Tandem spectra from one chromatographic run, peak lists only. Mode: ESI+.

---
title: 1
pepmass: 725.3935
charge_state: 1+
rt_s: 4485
MZ: [263.1289,265.0934,269.2330,333.2964,339.9969,341.4127,351.2949,361.4041,362.3148,364.3109,365.2505,399.3979,473.3104,479.1392,484.0504,515.4166,575.4662,605.7106,626.6210,627.6765,628.6556,640.0084,651.5054,658.5558,663.3768,665.4174,666.5757,667.4814,680.5681,682.4928,689.5359,690.7217,706.7594,707.5315,708.3239,717.0554]
intensity: [5.4,6.2,4.2,21.0,24.7,8.2,100.0,14.0,17.8,58.9,32.8,9.1,6.5,4.9,5.1,4.3,4.7,5.8,5.3,28.0,7.5,6.4,10.0,4.7,4.5,4.5,7.4,5.0,11.9,7.4,4.0,8.5,35.2,42.6,59.8,8.4]

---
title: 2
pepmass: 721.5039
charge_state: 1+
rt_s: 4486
MZ: [184.0364,291.0337,419.1126,458.7535,479.4955,493.3572,525.2565,526.5446,549.4547,555.6023,558.5051,561.3025,569.8469,571.6564,578.6373,579.4123,580.5088,595.0781,605.5006,606.7550,623.5974,633.4931,644.4230,659.3140,661.4817,663.4518,668.5072,676.7102,679.5563,686.0458,686.8127,688.6600,702.8467,703.5724,704.6840,712.2391]
intensity: [5.5,4.4,4.7,5.2,4.4,5.5,3.9,4.9,5.7,4.2,5.3,4.4,8.3,4.3,24.5,7.7,20.9,7.0,5.8,4.8,6.9,6.7,8.2,4.3,45.5,10.8,4.1,4.9,4.3,13.1,3.6,5.9,21.9,100.0,89.4,12.7]

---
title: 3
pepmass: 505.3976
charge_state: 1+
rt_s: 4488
MZ: [111.1253,153.1212,163.1413,209.1882,235.1833,281.2217,282.2022,283.1671,285.0900,324.1254,351.3187,363.2942,365.2118,375.3150,377.4468,379.3758,390.2672,391.4000,399.4224,403.3048,407.3080,411.4309,417.3998,429.3781,441.2748,445.3271,449.2685,459.5462,461.5353,463.0276,469.5401,478.3155,487.4519,488.4330,489.2729,496.0530]
intensity: [3.5,2.8,2.7,2.7,4.3,4.2,4.3,3.8,2.6,3.0,4.0,6.4,6.2,3.6,3.6,3.7,2.5,2.4,7.7,2.5,3.5,3.1,4.0,2.9,6.8,5.4,9.4,6.1,7.7,2.8,5.7,5.2,100.0,41.5,6.6,3.0]

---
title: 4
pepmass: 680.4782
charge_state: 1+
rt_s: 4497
MZ: [213.1638,265.2784,310.9962,351.1812,404.3618,407.3096,415.2551,419.2412,422.3912,423.2426,425.2880,426.0594,435.4516,483.3036,532.5972,543.9318,552.4246,568.3954,579.6597,586.1673,588.3054,603.2000,608.3531,609.6472,621.7388,622.3918,623.6243,624.5526,634.4650,637.2679,644.6937,645.5171,646.7011,650.9149,662.4927,663.5052]
intensity: [3.0,3.5,2.8,2.8,3.1,2.8,7.3,4.7,3.7,8.7,3.2,5.2,9.5,3.9,2.8,3.7,8.0,8.9,5.6,3.2,3.4,3.4,31.0,3.5,4.7,11.7,19.4,65.5,5.0,3.0,15.1,5.7,3.5,4.4,100.0,66.7]

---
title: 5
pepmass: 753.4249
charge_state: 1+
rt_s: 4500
MZ: [245.2162,292.2741,340.0960,361.4232,362.3701,364.3640,365.2762,380.4304,385.2609,389.3495,390.3903,392.3091,393.3305,479.5795,535.4773,539.4088,589.3769,612.4250,623.3353,628.7426,641.7682,654.7319,655.6627,670.0813,690.9722,693.8636,694.7017,695.4478,707.5919,710.7177,711.6075,717.4229,724.7529,734.5518,735.6659,736.5319]
intensity: [4.3,4.3,9.3,40.8,10.2,67.8,18.8,4.9,4.1,25.2,19.2,100.0,55.8,5.5,4.3,3.7,5.6,14.2,4.0,3.9,5.7,4.5,6.9,5.1,4.9,3.8,43.5,3.9,4.4,4.0,5.8,6.5,9.8,21.5,87.5,28.6]

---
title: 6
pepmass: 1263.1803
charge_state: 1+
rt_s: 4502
MZ: [264.2856,358.3833,382.4094,466.3126,477.4431,491.4575,510.9565,592.6591,625.5817,679.5125,682.8043,696.5887,713.6547,714.5458,736.6330,750.8920,755.7972,756.7239,782.6506,818.8892,865.0653,961.0204,967.9886,1021.8684,1055.2780,1077.0823,1134.6080,1204.1904,1205.2085,1211.4121,1217.4290,1229.5796,1232.1429,1245.4409,1246.4282,1247.1619]
intensity: [6.6,4.3,4.7,6.2,7.2,9.5,4.3,4.4,4.8,5.3,9.9,8.0,4.8,4.9,4.3,5.8,4.6,5.6,4.9,5.0,7.8,12.8,10.5,10.7,16.8,6.9,5.1,12.2,4.5,6.7,8.6,12.1,12.8,18.8,35.5,100.0]

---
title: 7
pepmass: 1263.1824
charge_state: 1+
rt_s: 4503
MZ: [285.2560,307.2243,325.3412,351.3715,403.2502,469.6878,481.3691,489.4474,531.5674,604.4088,627.9445,631.7891,641.6282,645.6477,686.3900,749.8239,797.7250,807.8950,886.1804,967.7729,1008.9963,1020.9211,1022.2285,1038.9309,1148.3669,1164.1581,1176.2080,1188.9427,1203.5804,1215.9863,1217.5808,1233.3916,1244.6584,1245.5995,1246.2606]
intensity: [14.7,5.9,19.8,11.6,6.9,12.1,6.5,10.1,5.9,16.5,7.6,7.1,5.1,4.1,3.2,5.2,12.4,12.1,14.5,13.4,10.3,8.0,9.2,11.1,19.5,7.6,40.0,11.1,20.4,9.4,19.2,12.3,49.0,28.5,100.0]

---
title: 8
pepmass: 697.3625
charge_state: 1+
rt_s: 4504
MZ: [151.0672,193.1785,305.3344,311.2555,312.2508,323.2674,337.8298,340.0955,383.0858,424.2400,479.3531,493.2864,577.6548,581.5085,584.4606,593.7585,595.4230,599.6377,601.3721,612.7441,621.4771,623.7629,636.9216,638.7626,639.5391,641.2519,644.3649,654.6589,655.5145,661.5705,662.4610,671.2307,679.3658,680.3860,681.4601]
intensity: [2.4,2.0,25.1,9.6,2.8,100.0,3.5,20.0,3.6,2.2,2.0,2.3,3.5,2.5,4.1,2.8,2.3,16.2,5.9,2.9,5.8,2.6,5.0,2.3,2.3,2.4,3.4,2.7,2.2,4.3,2.1,4.2,45.2,76.4,5.8]

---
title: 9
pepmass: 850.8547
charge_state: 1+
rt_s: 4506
MZ: [326.1571,339.3558,340.2275,354.4391,381.2784,382.3451,417.6874,466.4834,480.5573,494.6898,507.5608,508.5831,514.4767,521.7675,522.5873,535.6660,536.6818,550.5200,551.3984,552.4581,564.9550,565.8058,577.6051,578.5168,599.6656,606.5773,625.8429,636.6943,737.2034,748.8673,791.5758,793.5465,816.2159,831.0292,833.6349,834.9474]
intensity: [14.8,35.8,19.3,23.3,32.1,11.8,28.7,18.8,59.3,12.6,50.2,100.0,17.4,19.6,34.9,70.4,47.6,8.5,17.9,17.1,26.8,11.2,12.4,31.7,23.3,15.2,11.9,23.0,9.1,25.3,25.8,14.3,18.7,16.7,42.0,15.3]

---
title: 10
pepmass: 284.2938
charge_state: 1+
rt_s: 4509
MZ: [137.0683,138.1056,140.0626,142.0652,143.0827,149.1805,150.1229,151.0789,164.1328,165.1733,171.1898,178.1776,184.1490,192.1781,199.2041,224.2296,228.2339,238.2794,239.0793,242.1275,248.2304,265.2990,266.2001,267.2961]
intensity: [2.7,2.4,2.1,3.5,3.3,4.5,4.1,2.2,3.3,2.4,2.5,2.0,4.1,5.8,7.1,6.4,2.7,5.0,4.5,2.7,47.5,3.1,100.0,64.8]

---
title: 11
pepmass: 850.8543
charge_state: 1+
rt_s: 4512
MZ: [385.7550,464.4182,466.2758,493.4363,505.7217,507.5937,535.5638,549.4668,551.4985,563.4862,565.9309,577.5343,579.5596,585.1819,637.6079,657.5374,665.6815,682.6259,685.6029,729.6992,734.3580,740.6971,762.7866,776.7169,782.2423,788.4746,793.7164,805.5813,813.0146,820.6752,824.1202,826.1370,832.7113,833.6201,834.2555,837.7213]
intensity: [14.1,12.9,11.6,18.7,9.6,35.6,47.1,11.5,100.0,17.6,16.1,50.6,10.0,13.0,7.8,15.0,8.3,14.0,9.6,15.5,18.5,8.4,13.0,7.8,32.1,17.1,10.1,12.7,8.3,31.0,12.5,8.4,36.7,26.4,11.6,11.9]

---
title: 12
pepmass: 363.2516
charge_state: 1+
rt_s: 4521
MZ: [99.0666,123.0996,133.1284,148.9727,195.1147,219.2085,247.0850,265.1388,285.3137,300.1178,302.9877,317.3922,321.1411,327.2252,345.2506,346.2109]
intensity: [29.1,2.2,2.0,19.7,5.0,2.6,100.0,18.5,2.9,2.4,5.6,2.4,2.4,3.2,29.7,5.5]

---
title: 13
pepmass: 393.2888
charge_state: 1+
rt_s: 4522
MZ: [133.1790,148.9254,150.0864,151.0081,165.0283,167.9789,169.0097,197.1722,198.0899,211.2144,235.1732,239.2417,260.9990,262.1983,263.1609,279.2851,280.1901,281.1531,282.9363,284.1599,289.2435,305.0778,317.2637,319.2325,321.1893,333.2647,335.1754,349.2991,351.2147,357.2516,358.0881,359.0341,365.2794,375.3151,376.2408,384.2936]
intensity: [3.1,20.1,21.4,6.8,3.1,7.3,3.1,3.2,3.1,6.5,3.1,10.2,7.1,8.1,5.6,7.9,10.5,23.9,3.5,4.7,4.3,5.5,7.0,7.6,4.2,8.8,22.7,3.3,10.1,6.0,7.2,4.5,9.8,100.0,9.0,5.5]

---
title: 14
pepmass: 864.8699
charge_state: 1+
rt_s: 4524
MZ: [198.2370,221.0807,241.2636,313.3688,363.2800,367.4224,381.3521,451.4593,493.5459,507.5899,517.5510,521.6846,528.5259,533.2716,535.6355,536.5906,570.4678,679.6429,681.6768,702.8317,766.7749,782.6152,783.6766,786.9543,790.3036,793.0400,802.9602,804.8297,805.7213,828.2037,837.1324,846.6921,847.7211,849.0078,856.4100,858.8990]
intensity: [5.4,8.6,7.5,11.4,6.0,11.1,6.3,29.8,5.9,100.0,9.4,33.8,6.1,6.7,77.2,6.4,6.8,23.1,5.2,6.5,21.3,5.8,8.2,9.3,11.2,5.3,5.0,12.7,19.2,6.8,19.7,54.3,64.5,14.1,12.1,4.8]

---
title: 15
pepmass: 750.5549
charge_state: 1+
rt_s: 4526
MZ: [173.1543,211.2117,292.2185,361.2733,364.2779,365.3404,366.2774,369.2626,385.3250,386.3217,387.3548,390.3093,392.3666,405.9518,479.1984,559.6326,561.5372,576.3420,578.8354,609.5970,610.3068,647.1985,652.7207,663.7159,690.7948,691.7220,692.9208,705.5015,706.7312,707.5940,714.3704,715.6888,732.1434,732.8867,733.8020,734.4480]
intensity: [4.8,3.3,5.1,15.6,41.1,23.8,10.3,3.9,11.6,15.7,21.2,99.7,5.0,3.0,3.0,3.4,3.5,4.4,4.2,83.1,3.0,3.3,3.1,5.7,5.5,4.1,4.4,7.5,7.6,17.3,6.8,10.0,22.9,100.0,27.6,8.2]

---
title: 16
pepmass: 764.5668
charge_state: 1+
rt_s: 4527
MZ: [102.1275,111.1396,119.0851,131.0841,134.1008,144.1824,170.8244,181.8915,184.0728,184.1712,185.0767,186.0778,201.0588,317.0544,409.0697,584.2396,623.4998,647.5637,674.0297]
intensity: [47.2,3.4,4.3,6.0,3.2,3.3,3.1,3.1,100.0,2.9,24.6,14.1,3.3,3.3,3.5,3.1,26.8,3.2,2.9]

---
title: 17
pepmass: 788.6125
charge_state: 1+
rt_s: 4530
MZ: [183.9907,185.1310,503.1815,506.3757,524.4460,531.2484,603.6494,647.7538,728.1356,767.7948,770.9606,771.7817]
intensity: [100.0,2.5,2.4,2.5,2.4,2.4,6.2,6.7,3.1,3.5,4.6,2.9]

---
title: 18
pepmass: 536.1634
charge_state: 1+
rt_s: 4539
MZ: [149.0445,167.0553,221.0840,223.0631,225.0429,239.0940,281.0504,299.0609,326.9664,341.0164,344.9752,355.0733,359.0272,415.0351]
intensity: [70.5,13.8,13.0,11.5,3.4,5.9,76.8,100.0,3.2,7.9,27.1,2.1,14.6,36.9]

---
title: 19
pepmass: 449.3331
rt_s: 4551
MZ: [141.1390,142.1318,149.1554,150.1004,155.0434,165.1682,177.9827,219.1949,267.2429,275.1433,281.3164,289.2361,290.1286,291.1671,305.2268,307.2381,308.2854,309.0635,335.2570,343.9643,345.4184,363.3284,371.3699,375.1546,383.4561,389.1955,390.3389,391.3150,400.2562,403.4715,407.4760,413.3773,431.3657,432.1711,433.4389,444.3151]
intensity: [23.0,21.3,6.3,4.4,5.9,10.7,4.8,4.4,4.3,7.8,8.1,25.5,41.8,46.0,11.1,4.3,17.2,9.1,5.5,3.8,15.1,5.2,4.2,4.7,4.7,17.8,5.8,10.9,3.9,22.4,6.9,20.1,100.0,19.3,10.7,3.8]

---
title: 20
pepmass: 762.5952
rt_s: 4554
MZ: [183.9657,185.0449,186.1394,478.4673,507.4091,524.5071,577.6951,621.6241,663.5211,726.6777,727.7789,744.8628,745.8772]
intensity: [100.0,7.4,3.1,2.1,2.5,2.5,2.4,3.3,3.0,4.5,3.6,13.2,42.3]

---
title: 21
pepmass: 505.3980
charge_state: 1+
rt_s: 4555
MZ: [179.1258,199.1780,203.1091,221.2623,230.0870,277.2468,357.2087,367.3028,370.9012,377.3632,386.3478,392.3524,393.1834,394.3710,407.2896,419.4430,421.4617,423.3217,431.4072,432.2827,435.4190,445.4503,446.1240,447.3067,448.5015,455.2784,459.4944,461.4932,463.5383,469.5328,471.3077,478.4953,487.4498,488.3071,489.3868,492.1306]
intensity: [9.5,6.5,6.0,4.7,4.3,4.7,11.2,17.5,8.3,5.3,7.7,7.5,5.0,7.0,4.7,4.3,4.9,6.0,8.0,6.1,7.5,19.6,7.1,12.1,6.5,4.9,16.6,12.3,13.1,33.2,4.9,9.6,100.0,32.9,7.0,8.2]

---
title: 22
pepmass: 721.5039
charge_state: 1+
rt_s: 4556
MZ: [167.0485,183.9966,222.1776,239.1915,323.3168,329.1895,399.3344,415.4875,443.2252,445.2913,474.1466,477.4547,497.4362,529.7019,579.5520,580.6587,590.3286,595.4712,601.5862,606.7006,619.5366,623.6866,624.7496,625.3694,634.4216,642.6206,661.5985,663.6498,675.4784,677.4551,680.8101,685.3882,688.9810,703.4291,704.6313,705.5962]
intensity: [10.4,19.6,8.7,7.6,9.7,9.1,11.2,13.8,14.4,7.8,14.5,7.6,16.4,8.0,27.3,42.0,11.5,23.6,8.7,48.2,8.8,14.5,12.8,8.8,11.8,8.8,42.0,14.3,13.6,12.7,7.8,22.8,9.3,100.0,87.9,20.1]

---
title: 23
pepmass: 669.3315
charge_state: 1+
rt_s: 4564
MZ: [179.0173,277.2687,283.2798,284.2501,295.2367,311.3633,333.1993,339.9938,356.8875,364.9247,383.2422,385.3047,396.2560,413.1013,420.3265,427.3980,482.4316,483.3839,496.4063,507.1168,531.6296,551.3655,560.3999,565.1869,572.1901,584.3859,593.5750,608.8074,609.4838,611.6470,613.6086,632.6945,642.6687,650.7696,651.7061,652.4005]
intensity: [5.6,15.0,20.8,4.4,99.3,20.8,3.1,28.6,6.8,5.9,3.7,6.0,2.9,16.2,3.4,5.3,7.5,4.8,3.0,5.4,3.5,3.3,3.4,3.7,5.1,5.8,4.5,5.5,5.6,5.9,5.3,4.3,6.5,15.5,84.9,100.0]

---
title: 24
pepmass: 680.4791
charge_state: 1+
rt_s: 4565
MZ: [256.1878,263.0070,324.9576,327.2175,335.0195,341.3589,407.4435,424.3599,428.3221,498.2651,509.9298,552.3397,568.3619,575.4344,606.4495,608.4739,609.2938,609.9184,616.4393,617.6378,620.2403,621.4023,622.4639,623.7608,624.4801,625.3673,627.5084,632.3965,635.5406,636.5214,645.4302,658.3943,662.4052,663.5618,664.6796,672.0634]
intensity: [3.3,4.0,10.8,4.4,3.5,3.4,6.6,3.5,4.0,5.4,3.6,4.5,7.5,4.1,10.7,6.4,8.4,3.3,8.2,8.5,12.3,7.1,10.2,9.0,69.8,5.7,4.5,3.2,3.3,5.1,9.9,6.8,100.0,90.0,3.2,3.2]

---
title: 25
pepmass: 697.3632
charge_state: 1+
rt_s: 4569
MZ: [179.1732,222.1286,253.0944,305.3631,309.2809,311.2870,323.3088,340.0674,349.2368,353.1854,354.9428,373.2647,383.2847,468.3518,473.5421,480.2956,517.5221,541.3145,565.5311,577.5343,581.8676,592.6583,599.5654,611.8494,623.5797,637.5023,638.4183,639.4799,640.8170,652.0669,661.6826,678.8340,679.6082,680.4027,681.2247,688.9497]
intensity: [3.9,2.8,4.4,17.5,3.3,28.9,85.9,43.6,5.6,2.3,2.5,2.9,2.6,2.4,2.6,2.5,3.4,2.2,4.3,9.2,4.2,4.3,38.0,6.5,3.8,11.1,4.6,3.9,6.4,6.1,3.2,25.1,37.8,100.0,9.1,3.0]

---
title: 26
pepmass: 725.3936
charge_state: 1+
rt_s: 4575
MZ: [156.0084,259.0936,263.3137,269.2949,293.2866,333.3985,340.0469,351.4003,361.2749,362.2842,363.3015,364.3011,365.2845,395.2576,455.3582,540.2018,595.9535,605.6854,626.4852,627.5052,648.3409,662.7570,667.7139,668.5178,679.5712,680.6855,681.5769,682.5325,683.5045,689.6417,690.5750,695.3785,706.7773,707.7380,708.5034,715.5835]
intensity: [3.3,3.3,3.5,3.4,4.0,13.5,23.6,100.0,19.1,5.2,4.5,41.4,49.7,3.2,5.1,7.2,3.8,11.0,5.1,46.8,4.0,4.1,7.3,4.5,7.6,11.8,6.1,7.2,7.3,3.7,5.3,8.5,17.9,75.0,59.8,4.3]

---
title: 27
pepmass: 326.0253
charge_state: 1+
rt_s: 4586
MZ: [223.9773,224.9781,233.0356,266.0049,266.9889,284.9983]
intensity: [3.8,33.2,3.7,42.2,100.0,2.1]

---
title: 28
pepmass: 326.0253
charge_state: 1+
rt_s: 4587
MZ: [121.0794,123.0599,137.0679,148.0469,151.1080,163.0195,165.0645,181.1449,182.0986,183.0891,191.0309,194.1902,210.2330,213.1860,220.1929,225.1662,226.2443,229.1549,252.2040,261.1384,262.1433,265.9404,267.0685,268.1325,279.3046,280.2614,281.2545,283.2946,284.2396,290.2017,294.1622,298.3509,303.0797,307.3604,308.2292,309.2316]
intensity: [2.6,6.5,2.5,4.5,2.9,2.9,3.6,3.9,4.1,4.7,2.6,3.9,4.6,3.8,2.8,5.0,2.5,4.1,2.6,2.7,3.7,100.0,61.2,6.0,4.8,14.2,5.7,2.4,7.6,5.6,4.0,6.6,2.7,31.2,62.9,23.5]

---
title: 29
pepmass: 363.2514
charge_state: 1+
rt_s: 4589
MZ: [149.0614,195.1653,246.2861,247.1127,257.2408,265.1461,300.2129,303.1777,304.0455,305.2032,307.1734,319.3521,321.1325,327.2366,345.2512,346.1371]
intensity: [21.8,6.9,12.0,100.0,3.8,18.8,3.3,6.3,2.1,4.5,5.4,4.1,4.2,4.2,42.4,5.9]

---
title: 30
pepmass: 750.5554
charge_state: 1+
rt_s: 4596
MZ: [183.9902,361.2043,364.2143,365.2656,366.3101,385.2952,386.2582,387.3787,389.6559,390.3021,486.4214,507.4407,563.3453,582.6469,588.3665,609.5442,648.5446,649.6436,651.6208,652.6466,656.3555,665.4409,674.6541,687.1340,689.5758,690.5004,692.0173,705.5778,707.3636,714.6837,715.5088,717.4429,731.9397,732.5685,733.4851,741.5322]
intensity: [10.8,27.3,41.9,36.4,28.0,9.3,13.1,15.2,9.3,100.0,4.7,5.7,5.6,4.5,7.4,93.9,4.4,4.5,8.6,12.6,4.2,4.7,4.8,6.0,4.4,13.1,11.1,16.5,12.8,6.4,4.7,5.2,4.1,71.9,32.9,6.8]

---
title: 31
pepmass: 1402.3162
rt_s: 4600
MZ: [339.1433,463.5403,521.6791,534.4816,574.8439,613.5275,619.7822,701.6124,719.5715,743.9109,765.9838,825.7549,930.9335,959.0646,963.1063,1000.9719,1043.8044,1050.6201,1068.8617,1097.3707,1181.3643,1191.3783,1193.8593,1285.4993,1303.2272,1336.4626,1339.3871,1341.4596,1342.3816,1345.0436,1346.5674,1347.2578,1358.7245,1359.4562,1384.1833,1385.3239]
intensity: [9.3,4.7,8.4,13.6,7.8,5.2,5.3,9.9,7.4,7.8,9.1,9.5,6.2,19.5,7.3,5.3,7.8,15.0,7.2,6.6,13.9,8.6,17.4,6.0,8.7,5.0,15.4,25.2,45.3,32.0,6.2,8.6,8.8,14.1,23.5,100.0]

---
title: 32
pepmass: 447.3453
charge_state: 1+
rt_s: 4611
MZ: [85.0699,99.0383,141.0820,149.0811,289.1010,307.1864,429.3734]
intensity: [10.4,11.0,61.3,6.7,100.0,22.8,7.8]

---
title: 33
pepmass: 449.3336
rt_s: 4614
MZ: [86.0853,141.1724,142.1519,143.1273,149.0977,163.2046,203.1581,221.0913,253.2245,265.2740,277.0389,289.1259,290.1268,291.0902,293.0207,308.1571,309.2249,323.2878,335.1962,337.2829,348.1727,349.2122,367.2552,377.2061,389.2431,391.1989,392.8763,403.4130,404.9988,406.0971,407.1763,431.3687,432.2543,433.0318,440.2621,441.3995]
intensity: [4.1,16.8,15.3,5.8,4.1,5.6,4.7,6.2,3.4,3.4,3.8,9.2,16.2,40.8,4.5,21.9,4.4,4.0,4.0,5.7,3.3,5.0,4.0,3.7,19.4,4.0,5.2,12.8,5.6,4.2,12.9,100.0,14.0,9.9,3.3,8.5]

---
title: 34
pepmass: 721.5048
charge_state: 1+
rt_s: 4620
MZ: [184.0292,313.3607,363.1641,392.1472,438.8444,453.4448,469.1492,483.4095,495.4578,530.5234,552.6680,555.9612,557.3790,577.5997,580.6031,589.2009,591.2969,595.4957,603.6831,606.5771,609.3332,616.9825,623.5012,624.5997,625.4344,634.5343,635.4686,639.3137,643.3893,645.4321,649.2726,660.6046,661.6188,685.7008,703.4900,704.6971]
intensity: [29.7,22.3,15.7,14.0,17.3,20.4,15.4,12.4,15.7,11.2,11.3,18.7,11.4,18.9,69.0,11.9,17.0,22.7,11.4,45.1,24.7,11.7,16.9,21.5,19.0,15.4,16.2,13.7,15.7,11.7,18.4,16.0,78.0,16.7,100.0,91.9]

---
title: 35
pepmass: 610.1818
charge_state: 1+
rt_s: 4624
MZ: [149.0444,167.0552,221.0837,225.0406,239.0942,266.9988,281.0503,283.2624,285.0087,299.0610,344.9768,355.0687,400.9834,415.0346,418.9915]
intensity: [16.9,3.9,28.7,2.8,12.2,3.3,15.1,10.2,28.6,16.8,3.7,100.0,11.9,8.9,6.5]

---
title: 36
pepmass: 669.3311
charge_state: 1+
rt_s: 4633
MZ: [153.1823,178.9781,237.0850,277.1902,283.2820,284.7307,295.2495,307.1432,311.3132,312.3079,313.2843,339.9527,353.2718,373.1130,450.5255,482.3624,483.2180,499.4775,535.6555,559.6348,563.4177,570.7313,571.4794,574.3585,575.3223,581.3585,583.1810,597.5206,609.2294,611.1710,613.3184,634.8554,639.1578,651.3531,652.1999,652.8266]
intensity: [4.7,2.8,3.0,6.7,18.8,4.5,70.0,4.7,19.6,7.6,8.9,31.5,3.4,2.7,3.5,4.8,3.2,2.6,3.7,2.9,5.2,4.8,2.7,2.7,2.8,7.5,2.6,4.6,9.7,14.6,10.0,9.2,4.5,53.7,100.0,10.2]

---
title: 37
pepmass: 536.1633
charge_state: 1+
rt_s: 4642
MZ: [111.1169,147.0658,149.0444,167.0551,221.0838,223.0633,225.0406,239.0936,281.0504,299.0608,326.9626,341.0172,344.9747,355.0665,359.0274,415.0352,476.8726,503.1031]
intensity: [2.1,2.3,62.6,14.4,11.5,12.7,3.2,6.8,84.3,100.0,3.5,11.0,25.9,3.2,18.4,46.5,2.5,2.7]

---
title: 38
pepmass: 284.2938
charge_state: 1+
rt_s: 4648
MZ: [88.1200,114.1256,116.1275,123.0847,135.0618,149.0512,150.1165,151.1325,156.1581,164.1443,166.1363,169.1640,185.1870,191.0346,192.2260,196.0905,213.2234,224.1295,226.2245,228.2836,242.1018,248.1513,249.3074,266.1449,267.2739]
intensity: [3.5,2.7,4.0,2.8,2.4,2.0,3.2,2.7,3.9,2.4,3.1,2.7,4.8,2.2,2.7,3.1,5.5,8.1,3.5,5.9,6.8,44.7,25.6,100.0,55.4]

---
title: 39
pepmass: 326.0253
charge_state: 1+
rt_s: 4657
MZ: [153.0696,222.9930,223.9777,224.9783,233.0358,251.0466,266.0051,266.9891,284.9996]
intensity: [4.5,2.9,7.7,68.7,7.6,3.2,37.2,100.0,2.0]

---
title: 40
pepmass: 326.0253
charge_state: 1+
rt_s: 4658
MZ: [113.0854,154.1452,183.1649,208.2192,211.1027,224.0075,238.2146,241.1304,243.9270,249.2026,265.9580,267.0183,268.2719,279.3060,280.2232,281.1810,282.3452,290.3065,291.2218,294.3009,307.2408,308.2715,309.2122]
intensity: [4.0,2.7,3.6,2.4,2.6,2.5,2.1,4.0,3.8,2.3,100.0,47.6,2.6,2.3,7.4,7.3,6.9,8.1,3.3,2.3,4.4,27.7,15.6]

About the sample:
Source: Mus musculus
Mass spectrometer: LTQ Orbitrap Velos
Extract: MPLEx chloroform/methanol, lipid phase
Material: brain cortex
Strain: C57BL/6J
Time: 1 days
Treatment: wild-type West Nile virus
Method: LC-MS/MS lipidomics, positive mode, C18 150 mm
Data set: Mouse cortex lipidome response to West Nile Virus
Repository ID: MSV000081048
